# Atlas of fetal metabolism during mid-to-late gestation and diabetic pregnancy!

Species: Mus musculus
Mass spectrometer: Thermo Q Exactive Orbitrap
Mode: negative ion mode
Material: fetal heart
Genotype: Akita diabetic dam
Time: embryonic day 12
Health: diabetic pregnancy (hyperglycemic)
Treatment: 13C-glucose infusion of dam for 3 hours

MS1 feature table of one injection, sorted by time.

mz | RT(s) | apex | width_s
299.024 | 413 | 4.5e4 | 16
391.135 | 413 | 3.9e4 | 13
214.996 | 413 | 3.8e4 | 22
407.131 | 413 | 3.4e4 | 38
229.082 | 413 | 2.9e4 | 37
118.053 | 413 | 2.6e4 | 13
344.091 | 413 | 2.4e4 | 13
114.989 | 413 | 1.7e4 | 13
341.071 | 413 | 1.7e4 | 19
381.071 | 416 | 2.1e5 | 22
435.134 | 416 | 1.3e5 | 19
239.076 | 416 | 1.2e5 | 25
219.036 | 416 | 9.7e4 | 22
272.062 | 416 | 8.6e4 | 16
195.042 | 416 | 8.0e4 | 16
413.109 | 416 | 8.0e4 | 16
411.137 | 416 | 5.7e4 | 13
399.094 | 416 | 5.3e4 | 16
376.065 | 416 | 5.0e4 | 19
177.039 | 416 | 4.7e4 | 34
195.087 | 416 | 3.5e4 | 16
292.072 | 416 | 3.4e4 | 22
233.029 | 416 | 3.2e4 | 16
302.072 | 416 | 2.8e4 | 22
139.013 | 416 | 2.1e4 | 32
102.063 | 416 | 2.0e4 | 25
166.029 | 416 | 1.7e4 | 16
217.038 | 419 | 2.3e5 | 53
521.031 | 419 | 1.6e5 | 12
179.034 | 419 | 1.6e5 | 28
298.113 | 419 | 1.1e5 | 22
195.082 | 419 | 8.9e4 | 13
282.050 | 419 | 7.5e4 | 16
375.114 | 419 | 7.1e4 | 28
396.017 | 419 | 6.5e4 | 22
413.133 | 419 | 6.2e4 | 13
304.133 | 419 | 6.0e4 | 22
338.093 | 419 | 5.6e4 | 15
312.106 | 419 | 5.3e4 | 12
300.120 | 419 | 3.6e4 | 13
710.136 | 419 | 3.3e4 | 15
222.045 | 419 | 2.8e4 | 19
190.031 | 422 | 2.3e5 | 25
306.085 | 422 | 2.1e5 | 19
155.008 | 422 | 1.7e5 | 28
320.064 | 422 | 1.1e5 | 22
195.021 | 422 | 9.4e4 | 25
337.090 | 422 | 9.1e4 | 19
646.046 | 422 | 8.8e4 | 15
771.061 | 422 | 7.4e4 | 15
397.114 | 422 | 3.8e4 | 15
330.999 | 422 | 3.6e4 | 35
327.086 | 422 | 2.6e4 | 15
282.064 | 422 | 2.5e4 | 15
385.105 | 422 | 2.4e4 | 15
999.107 | 425 | 1.3e5 | 15
162.956 | 425 | 7.2e4 | 921
881.164 | 425 | 6.2e4 | 18
427.125 | 425 | 3.6e4 | 31
105.054 | 425 | 2.6e4 | 158
182.935 | 428 | 1.0e5 | 135
756.153 | 428 | 7.3e4 | 18
205.070 | 428 | 4.8e4 | 28
318.076 | 428 | 4.8e4 | 47
81.951 | 428 | 4.2e4 | 12
197.974 | 428 | 3.8e4 | 18
206.037 | 428 | 3.6e4 | 15
147.067 | 431 | 2.1e5 | 9
374.035 | 431 | 1.4e5 | 25
330.075 | 431 | 1.4e5 | 43
631.138 | 431 | 1.3e5 | 21
193.013 | 431 | 1.2e5 | 25
205.034 | 431 | 1.2e5 | 25
103.997 | 431 | 1.1e5 | 135
226.047 | 431 | 9.4e4 | 19
125.986 | 431 | 7.8e4 | 22
167.996 | 431 | 7.4e4 | 19
242.079 | 431 | 7.3e4 | 25
106.979 | 431 | 5.9e4 | 31
207.989 | 431 | 5.7e4 | 28
128.006 | 431 | 5.4e4 | 15
78.957 | 431 | 4.9e4 | 15
149.985 | 431 | 4.6e4 | 15
152.994 | 431 | 4.5e4 | 19
123.998 | 435 | 2.2e5 | 25
242.051 | 435 | 1.9e5 | 28
231.098 | 435 | 1.1e5 | 34
248.071 | 435 | 1.0e5 | 28
299.100 | 435 | 9.4e4 | 22
368.107 | 435 | 8.9e4 | 28
308.117 | 435 | 8.2e4 | 31
187.060 | 435 | 7.5e4 | 59
440.036 | 435 | 5.3e4 | 25
73.567 | 435 | 4.1e4 | 25
272.044 | 435 | 4.1e4 | 21
215.009 | 435 | 4.0e4 | 24
302.100 | 435 | 3.9e4 | 19
309.086 | 437 | 2.0e5 | 24
373.124 | 437 | 1.9e5 | 28
175.060 | 437 | 1.5e5 | 28
